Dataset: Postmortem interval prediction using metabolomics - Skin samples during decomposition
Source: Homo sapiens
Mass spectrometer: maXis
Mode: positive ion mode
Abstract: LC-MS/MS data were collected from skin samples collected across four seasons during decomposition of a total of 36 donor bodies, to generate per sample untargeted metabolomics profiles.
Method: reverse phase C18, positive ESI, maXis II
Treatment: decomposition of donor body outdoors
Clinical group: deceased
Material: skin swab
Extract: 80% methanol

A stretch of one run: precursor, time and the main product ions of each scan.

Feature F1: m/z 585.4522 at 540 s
121.105(5)
165.094(6)
172.102(7)
183.207(5)
239.245(4)
255.228(23)
265.253(5)
269.242(20)
279.255(6)
283.261(32)
284.263(6)
289.259(5)
295.277(4)
397.316(7)
397.353(13)
398.354(6)
411.361(100)
412.299(5)
412.366(32)
413.352(5)
583.449(7)
583.481(4)

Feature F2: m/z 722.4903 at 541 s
91.060(21)
137.107(19)
213.159(23)
325.295(18)
327.077(52)
383.141(20)
384.164(19)
411.352(19)
439.200(60)
495.266(91)
496.285(23)
505.339(18)
551.325(35)
552.327(28)
607.389(37)
608.385(31)
663.435(100)
664.477(52)
665.399(23)
665.493(18)
685.408(25)
719.472(41)

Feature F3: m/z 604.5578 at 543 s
127.151(5)
173.134(5)
227.187(5)
255.228(40)
256.225(9)
261.108(5)
264.091(7)
269.231(6)
269.250(6)
270.248(5)
283.172(6)
283.260(100)
284.264(8)
297.271(5)
311.311(5)
323.218(6)
365.143(11)
433.352(5)
587.522(6)
588.488(5)
601.453(5)
602.395(6)

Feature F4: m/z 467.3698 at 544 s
169.155(11)
179.166(8)
199.152(9)
251.125(9)
267.210(9)
300.193(6)
327.098(9)
363.365(7)
366.929(6)
393.298(7)
449.421(6)
452.440(5)
462.259(6)
465.290(6)
467.371(100)

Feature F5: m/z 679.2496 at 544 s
133.103(10)
154.093(11)
175.140(12)
217.151(7)
223.139(11)
267.114(7)
277.138(10)
305.069(9)
337.104(52)
338.108(27)
365.134(100)
366.126(15)
375.218(8)
392.262(9)
393.199(8)
411.300(8)
467.385(8)
607.357(10)
618.476(8)
663.454(10)
677.468(22)
677.500(27)

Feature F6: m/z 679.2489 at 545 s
197.130(16)
233.074(11)
234.063(11)
258.207(10)
265.051(11)
274.046(13)
285.146(12)
337.107(88)
338.108(16)
350.298(11)
361.234(12)
365.049(12)
365.133(100)
366.133(66)
367.130(16)
367.337(10)
392.216(10)
423.329(10)
426.327(13)
677.445(15)
677.489(29)
677.543(12)

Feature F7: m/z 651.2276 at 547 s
117.091(4)
140.071(4)
167.074(4)
175.115(4)
213.015(4)
225.036(4)
227.200(5)
227.223(4)
247.207(4)
252.249(4)
283.268(6)
337.055(8)
337.105(100)
338.107(31)
339.107(4)
367.143(4)
401.318(5)
411.370(6)
437.329(4)
634.581(4)
649.525(5)
649.569(4)

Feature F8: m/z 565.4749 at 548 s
81.035(11)
95.091(7)
97.051(4)
99.041(5)
116.076(6)
131.063(5)
169.127(5)
180.986(7)
210.072(5)
227.185(6)
247.165(5)
263.170(4)
269.223(6)
285.240(5)
307.178(5)
314.221(7)
337.103(5)
338.104(5)
546.330(5)
551.545(9)
562.330(6)
565.480(100)

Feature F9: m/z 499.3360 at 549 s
105.073(18)
115.074(13)
163.064(17)
193.089(14)
215.104(22)
217.155(13)
261.109(15)
411.432(8)
443.171(11)
457.341(10)
466.400(9)
479.424(5)
480.459(10)
481.490(10)
496.393(8)
496.424(14)
497.284(9)
497.384(9)
499.332(100)

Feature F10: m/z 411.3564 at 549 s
93.072(6)
171.115(5)
205.945(4)
247.259(6)
248.228(5)
257.124(8)
269.249(7)
271.214(7)
327.261(8)
335.298(5)
354.238(9)
355.298(7)
356.302(3)
384.977(5)
393.297(6)
393.343(4)
393.402(3)
408.379(4)
409.227(7)
409.318(11)
409.347(11)
411.354(100)

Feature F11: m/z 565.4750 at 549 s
117.093(8)
125.061(10)
149.056(7)
254.172(8)
273.221(6)
275.206(6)
282.252(7)
283.267(6)
287.191(6)
295.238(7)
328.281(8)
391.360(6)
405.311(7)
481.413(12)
524.106(10)
547.537(8)
549.477(7)
549.502(8)
550.957(10)
551.461(8)
563.388(8)
565.482(100)

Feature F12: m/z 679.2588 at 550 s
99.079(8)
199.176(8)
209.140(8)
266.143(8)
268.103(11)
283.237(8)
284.219(9)
327.085(9)
337.107(75)
338.099(8)
365.022(9)
365.087(15)
365.129(100)
366.137(24)
394.357(9)
455.265(8)
535.451(8)
644.427(7)
676.475(10)
676.596(10)
677.481(9)
677.528(7)

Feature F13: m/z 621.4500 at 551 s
127.143(7)
129.054(7)
193.128(9)
211.093(12)
215.159(7)
227.912(8)
229.121(8)
260.247(9)
262.243(7)
291.186(8)
299.221(9)
307.193(9)
364.183(8)
395.359(7)
451.350(9)
477.323(9)
587.392(13)
618.451(8)
619.431(24)
619.506(22)
619.542(16)
621.457(100)

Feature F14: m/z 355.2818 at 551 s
263.068(13)
355.280(100)

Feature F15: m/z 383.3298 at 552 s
93.068(7)
95.076(12)
119.088(24)
131.078(10)
161.109(8)
161.133(8)
163.107(17)
164.156(9)
167.169(6)
185.138(7)
202.157(7)
247.208(6)
262.260(9)
267.266(4)
273.168(7)
313.205(8)
321.324(5)
327.229(6)
381.130(5)
381.285(5)
383.330(100)

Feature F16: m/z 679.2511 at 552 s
86.101(5)
163.078(6)
166.164(6)
221.142(5)
227.192(6)
228.210(5)
263.216(5)
313.176(6)
337.101(55)
338.098(9)
361.221(6)
365.068(8)
365.134(100)
366.116(23)
367.104(6)
367.136(7)
412.389(5)
549.462(4)
643.467(7)
675.391(6)
676.518(4)
677.500(5)

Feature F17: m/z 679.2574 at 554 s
113.078(5)
134.095(6)
141.076(8)
152.117(5)
183.103(5)
227.213(8)
243.090(6)
254.128(5)
337.070(23)
337.107(45)
338.105(8)
349.194(6)
365.137(100)
365.280(5)
366.090(6)
366.137(27)
367.142(7)
393.263(5)
643.433(6)
644.397(5)
663.465(5)
676.488(8)

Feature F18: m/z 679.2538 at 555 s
146.108(6)
161.132(7)
233.080(8)
239.173(8)
244.131(7)
255.157(7)
258.201(10)
271.194(7)
283.268(12)
289.122(10)
337.024(7)
337.104(59)
338.103(20)
339.089(6)
365.055(10)
365.140(100)
366.135(29)
398.254(6)
423.373(6)
478.354(6)
645.448(9)
647.495(8)

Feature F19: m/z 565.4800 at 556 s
117.088(3)
140.078(3)
175.129(5)
231.165(4)
253.132(2)
253.171(2)
261.115(3)
263.172(3)
268.142(5)
283.282(5)
291.212(2)
304.245(2)
313.201(2)
353.343(2)
365.246(3)
366.157(2)
471.161(3)
550.575(3)
562.362(2)
563.390(3)
563.482(2)
565.479(100)

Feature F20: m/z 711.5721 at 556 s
115.082(3)
117.092(5)
159.138(3)
166.131(4)
177.023(3)
233.169(6)
243.133(5)
275.261(3)
283.264(4)
329.183(5)
331.208(4)
365.102(4)
365.131(4)
367.157(5)
409.343(3)
443.319(4)
675.511(3)
708.559(4)
708.613(3)
709.546(7)
709.599(4)
711.575(100)

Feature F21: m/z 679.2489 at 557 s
111.080(4)
151.925(5)
244.094(6)
249.151(4)
257.120(5)
280.194(5)
283.260(15)
337.101(54)
338.061(6)
338.100(8)
340.129(7)
359.208(5)
365.057(10)
365.130(100)
366.124(12)
367.114(6)
379.241(5)
411.368(5)
451.396(5)
454.325(5)
601.532(5)
677.505(5)

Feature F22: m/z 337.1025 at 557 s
112.954(2)
168.138(3)
227.196(2)
255.263(1)
278.250(3)
321.237(2)
334.120(1)
337.100(100)

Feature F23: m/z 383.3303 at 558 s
115.972(10)
121.095(13)
172.130(12)
185.127(17)
214.122(6)
225.162(9)
229.154(9)
254.221(10)
259.233(12)
271.286(8)
338.333(17)
366.309(11)
381.091(8)
381.293(6)
381.361(17)
383.328(100)

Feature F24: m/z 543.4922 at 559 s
85.096(15)
97.069(12)
111.123(13)
129.094(13)
161.138(15)
243.235(9)
255.174(11)
255.202(46)
255.226(58)
257.243(8)
269.251(25)
281.238(10)
283.182(14)
283.215(21)
283.265(100)
284.132(8)
284.269(57)
297.278(11)
298.242(11)
299.267(8)
305.261(11)
311.263(12)

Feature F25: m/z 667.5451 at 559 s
95.089(10)
239.180(9)
254.249(8)
261.046(10)
265.166(6)
268.213(6)
270.251(7)
337.095(8)
365.097(11)
365.146(7)
365.233(9)
386.082(11)
395.334(6)
398.363(8)
411.347(6)
429.033(6)
496.242(6)
581.449(7)
628.678(9)
655.183(7)
665.430(7)
667.549(100)

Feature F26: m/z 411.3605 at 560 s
97.062(17)
151.128(9)
157.119(9)
157.156(8)
177.172(12)
194.093(15)
219.179(16)
229.146(7)
247.237(13)
253.174(11)
269.127(12)
296.235(15)
374.309(14)
395.370(7)
395.416(8)
409.270(3)
409.297(7)
409.335(47)
411.357(100)

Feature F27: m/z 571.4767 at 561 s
99.043(6)
117.093(9)
152.150(8)
173.120(6)
175.111(7)
199.127(5)
233.179(4)
247.150(8)
261.148(8)
269.142(5)
293.215(5)
325.205(5)
351.259(9)
363.296(6)
379.327(5)
411.272(5)
411.313(15)
411.359(100)
412.356(35)
413.368(9)
414.368(12)
542.383(5)

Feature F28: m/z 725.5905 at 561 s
99.085(11)
109.098(6)
273.239(6)
283.257(7)
311.218(6)
333.143(5)
358.268(5)
380.236(5)
384.115(5)
393.307(5)
397.347(7)
411.360(6)
443.237(6)
495.264(6)
621.321(5)
622.432(5)
663.457(11)
665.487(6)
722.562(6)
722.647(7)
723.566(36)
725.589(100)

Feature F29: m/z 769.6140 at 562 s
99.083(5)
115.066(4)
176.139(5)
233.163(5)
233.184(6)
241.193(5)
283.244(8)
284.268(6)
294.225(5)
337.097(9)
383.408(5)
423.359(7)
450.786(5)
451.323(4)
465.311(5)
489.308(5)
512.316(6)
765.559(6)
766.603(15)
766.679(7)
767.602(25)
769.606(100)

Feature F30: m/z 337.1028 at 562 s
335.183(2)
335.220(2)
337.102(100)

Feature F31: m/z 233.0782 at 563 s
233.073(100)
233.148(13)

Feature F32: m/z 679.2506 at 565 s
119.083(10)
201.070(5)
255.235(5)
281.242(5)
283.259(35)
284.270(13)
298.169(6)
337.042(10)
337.114(38)
338.110(23)
339.109(9)
353.169(5)
362.244(6)
365.133(100)
366.131(13)
367.147(6)
495.207(5)
676.508(8)
676.557(10)
677.464(17)
677.528(18)
679.247(7)

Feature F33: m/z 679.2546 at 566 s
150.010(4)
163.064(4)
207.141(4)
217.154(3)
223.120(3)
278.241(3)
283.264(17)
284.209(3)
284.266(7)
298.066(4)
337.004(4)
337.105(40)
338.107(9)
365.135(100)
366.097(6)
366.143(16)
367.149(15)
367.324(4)
643.486(7)
676.541(3)
676.612(7)
677.535(9)

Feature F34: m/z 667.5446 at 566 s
111.124(6)
128.056(3)
131.142(3)
167.144(3)
174.139(4)
211.164(4)
245.126(3)
270.260(2)
283.244(5)
283.272(3)
284.262(3)
291.194(2)
327.292(3)
339.295(4)
365.118(3)
369.290(3)
387.250(4)
628.534(2)
635.546(3)
665.531(3)
665.574(5)
667.550(100)

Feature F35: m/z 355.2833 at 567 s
217.034(15)
337.397(10)
338.386(5)
353.189(15)
355.278(100)

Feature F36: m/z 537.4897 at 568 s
95.042(9)
109.105(8)
125.126(7)
147.111(8)
149.133(6)
152.133(7)
182.160(11)
183.163(10)
185.151(6)
239.235(8)
246.241(8)
247.233(8)
263.220(7)
275.814(8)
280.268(7)
329.182(6)
330.792(9)
356.254(9)
518.493(15)
519.502(9)
535.291(6)
537.487(100)

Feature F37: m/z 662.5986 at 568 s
117.090(7)
133.091(13)
177.140(8)
187.137(9)
206.136(8)
207.102(6)
227.205(10)
256.254(7)
260.916(8)
269.214(7)
269.241(29)
270.253(12)
283.259(100)
284.257(14)
309.278(7)
311.294(8)
403.077(6)
411.387(6)
477.369(6)
646.334(7)
659.463(8)
662.592(26)

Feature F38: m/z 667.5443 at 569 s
114.085(2)
177.086(2)
181.126(2)
227.138(1)
227.202(5)
269.251(2)
271.268(1)
284.262(2)
285.014(2)
325.195(2)
357.069(2)
365.129(2)
385.272(2)
409.246(1)
412.224(2)
442.324(2)
664.453(2)
664.581(4)
664.640(2)
665.486(2)
665.555(3)
667.547(100)

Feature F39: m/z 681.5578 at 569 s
125.077(8)
169.184(7)
283.274(6)
331.933(6)
337.007(7)
337.034(6)
337.100(39)
338.091(14)
340.056(7)
342.261(6)
365.078(15)
365.133(100)
366.117(7)
366.147(9)
367.121(7)
379.250(12)
660.576(6)
678.529(15)
679.448(9)
679.537(13)
679.584(7)
681.563(67)

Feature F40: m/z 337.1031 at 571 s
333.278(3)
337.105(100)

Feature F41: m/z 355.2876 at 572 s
241.094(6)
355.284(100)

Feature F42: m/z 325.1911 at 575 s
193.065(50)
233.081(85)
279.908(100)
283.016(28)
306.249(52)

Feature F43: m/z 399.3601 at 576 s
83.080(7)
97.106(8)
107.089(13)
109.100(5)
135.124(5)
158.107(8)
163.091(5)
177.105(6)
177.136(7)
187.137(3)
193.169(7)
275.285(7)
299.172(4)
303.318(6)
304.301(6)
329.312(4)
334.148(5)
339.108(5)
340.059(8)
381.358(7)
397.376(15)
399.359(100)

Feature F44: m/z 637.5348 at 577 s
80.946(7)
141.021(6)
169.115(7)
228.061(5)
248.228(6)
277.176(7)
281.220(7)
283.267(7)
337.030(5)
337.113(6)
339.292(21)
352.330(7)
359.264(6)
360.309(7)
383.229(6)
389.151(6)
617.342(7)
617.523(8)
617.565(6)
635.426(8)
635.514(14)
637.540(100)

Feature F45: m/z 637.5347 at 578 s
117.085(7)
125.086(6)
181.097(10)
226.203(8)
231.015(6)
251.230(13)
259.177(6)
283.214(6)
283.249(15)
337.091(10)
339.249(6)
339.289(17)
354.225(8)
355.287(6)
365.128(7)
487.231(7)
616.578(8)
617.445(7)
617.537(10)
635.463(9)
635.529(12)
637.538(100)

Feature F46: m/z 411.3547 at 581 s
99.105(6)
105.036(5)
157.086(6)
161.117(5)
163.135(5)
183.120(5)
193.114(4)
197.129(5)
203.175(4)
211.101(5)
239.186(3)
241.203(4)
273.957(3)
275.268(8)
275.320(1)
276.166(2)
316.240(4)
327.318(4)
394.311(3)
395.371(3)
409.407(4)
411.356(100)

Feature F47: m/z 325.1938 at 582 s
193.870(67)
280.903(50)
285.024(100)

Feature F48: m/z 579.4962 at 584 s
133.106(14)
147.078(13)
184.978(15)
207.140(9)
219.140(11)
219.211(10)
227.198(13)
250.260(11)
251.270(17)
261.084(9)
262.202(10)
262.226(17)
263.222(20)
263.253(13)
280.258(22)
300.284(10)
544.437(13)
544.505(10)
562.504(38)
562.537(36)
563.503(20)
579.489(100)

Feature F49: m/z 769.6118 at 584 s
115.076(10)
147.085(7)
157.123(11)
213.128(7)
224.169(6)
235.149(6)
255.228(7)
256.179(7)
283.254(9)
286.135(5)
293.205(6)
311.289(7)
341.315(7)
430.362(5)
471.354(5)
485.300(6)
610.579(7)
752.578(6)
767.483(8)
767.542(9)
767.589(10)
769.617(100)

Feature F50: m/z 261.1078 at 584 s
261.105(100)
261.197(10)

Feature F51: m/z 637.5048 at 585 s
157.088(63)
163.131(62)
171.134(77)
237.113(59)
267.099(38)
269.207(38)
277.177(35)
283.189(49)
284.227(59)
320.187(41)
331.199(32)
351.224(68)
353.258(78)
373.352(95)
387.206(33)
411.368(83)
502.277(56)
547.405(44)
634.498(40)
635.390(42)
635.451(46)
635.534(100)

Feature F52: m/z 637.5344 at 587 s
119.075(7)
184.002(5)
195.168(9)
235.134(5)
259.151(6)
262.239(7)
293.225(5)
295.218(4)
325.126(4)
325.200(9)
326.205(6)
339.278(5)
359.281(5)
395.362(6)
434.354(5)
600.529(4)
617.407(5)
619.594(5)
635.420(6)
635.496(7)
635.543(7)
637.539(100)

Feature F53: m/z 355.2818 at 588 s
120.916(20)
215.140(26)
303.703(7)
353.000(8)
355.282(100)

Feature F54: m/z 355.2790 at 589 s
354.341(24)
355.147(4)
355.206(13)
355.270(100)

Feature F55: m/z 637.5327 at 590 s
115.076(6)
157.126(3)
175.132(3)
233.183(3)
282.286(2)
309.248(4)
312.124(2)
322.156(3)
325.163(3)
337.096(3)
338.093(2)
380.229(2)
380.310(3)
385.254(2)
477.288(4)
478.096(2)
524.365(3)
609.498(3)
635.464(4)
635.510(5)
635.588(2)
637.530(100)

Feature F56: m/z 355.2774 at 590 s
241.180(12)
290.794(15)
315.042(15)
334.979(10)
338.280(5)
353.192(11)
355.280(100)

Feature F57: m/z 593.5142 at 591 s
211.093(38)
221.145(61)
224.102(42)
224.178(38)
253.116(43)
274.029(32)
338.117(100)
355.054(42)
365.143(25)
430.363(47)

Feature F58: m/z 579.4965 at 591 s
121.051(4)
173.121(3)
206.850(1)
227.178(3)
233.159(2)
255.222(2)
338.272(2)
353.268(3)
355.304(1)
367.120(1)
369.198(2)
380.120(3)
397.191(3)
523.203(3)
553.278(1)
562.490(2)
575.771(1)
579.493(100)

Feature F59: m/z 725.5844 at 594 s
115.073(3)
174.944(3)
176.105(3)
239.144(3)
240.177(3)
267.152(3)
291.222(3)
309.159(4)
337.085(7)
390.210(3)
397.384(4)
445.248(3)
542.408(3)
561.334(4)
642.462(3)
679.442(3)
721.701(4)
722.474(5)
722.591(3)
723.399(3)
723.579(14)
725.585(100)

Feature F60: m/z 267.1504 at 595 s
249.146(84)
250.091(94)
265.226(100)

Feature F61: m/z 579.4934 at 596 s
186.099(2)
200.937(2)
250.919(2)
261.103(2)
263.118(3)
267.142(2)
280.169(2)
331.779(2)
337.107(2)
338.112(5)
365.123(2)
366.149(2)
389.255(3)
468.652(2)
475.391(2)
497.941(2)
511.284(2)
511.807(2)
532.455(2)
546.035(2)
577.483(3)
579.489(100)

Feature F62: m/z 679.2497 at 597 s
242.884(2)
243.089(5)
244.886(2)
253.999(2)
275.695(3)
315.172(2)
336.875(3)
337.038(3)
337.100(47)
338.105(11)
349.654(2)
365.133(100)
366.137(21)
367.131(3)
450.962(3)
473.413(4)
511.806(3)
545.116(3)
676.561(4)

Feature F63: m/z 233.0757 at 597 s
123.963(10)
162.911(2)
169.950(5)
186.897(4)
196.999(2)
211.015(8)
215.019(8)
233.073(100)

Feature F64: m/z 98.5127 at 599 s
87.007(100)
89.001(87)
97.002(66)
